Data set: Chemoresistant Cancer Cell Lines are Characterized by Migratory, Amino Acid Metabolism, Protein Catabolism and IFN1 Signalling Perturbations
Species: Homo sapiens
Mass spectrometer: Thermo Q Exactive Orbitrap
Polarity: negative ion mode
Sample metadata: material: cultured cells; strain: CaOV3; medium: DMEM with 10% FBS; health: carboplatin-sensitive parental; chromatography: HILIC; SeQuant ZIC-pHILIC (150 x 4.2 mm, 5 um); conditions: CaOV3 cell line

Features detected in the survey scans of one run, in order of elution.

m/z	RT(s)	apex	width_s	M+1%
679.5007	1656	1.6e6	34	-
263.1339	1657	1.1e6	27	-
715.4713	1657	7.8e5	25	-
219.8634	1658	1.2e6	32	-
311.1681	1659	5.6e5	33	-
490.3049	1660	1.2e6	25	23
397.2255	1660	1.1e6	27	-
488.3078	1662	3.3e6	25	-
713.4721	1663	1.8e6	28	45
171.8310	1664	9.3e5	21	-
169.8337	1665	1.6e6	20	-
167.8363	1665	1.1e6	19	-
585.2029	1668	1.4e6	16	28
96.9353	1675	1.3e6	7	-
494.5913	1680	7.8e5	32	-
492.5934	1681	1.2e6	28	-
490.5952	1681	9.4e5	28	-
472.6295	1681	5.4e5	37	-
134.8565	1684	6.4e5	13	-
132.8594	1687	5.4e5	21	-
96.9353	1689	2.7e6	13	-
474.6273	1692	6.5e5	36	-
96.9353	1698	4.1e6	9	-
134.8565	1700	8.5e5	24	-
96.9353	1702	5.0e6	5	-
134.8459	1704	7.2e5	23	-
132.8846	1704	6.9e5	9	-
234.8001	1704	6.1e5	18	-
132.8594	1704	6.0e5	7	-
89.0242	1706	5.0e6	12	-
134.8483	1706	5.5e5	13	-
98.9335	1707	2.7e6	18	-
234.7800	1708	6.6e5	7	-
232.7319	1708	6.2e5	26	-
232.7199	1710	6.0e5	11	-
132.8595	1719	6.5e5	11	-
234.7362	1720	8.2e5	5	-
232.8018	1720	7.5e5	27	-
412.5927	1721	6.2e5	40	-
113.9174	1721	5.8e5	59	-
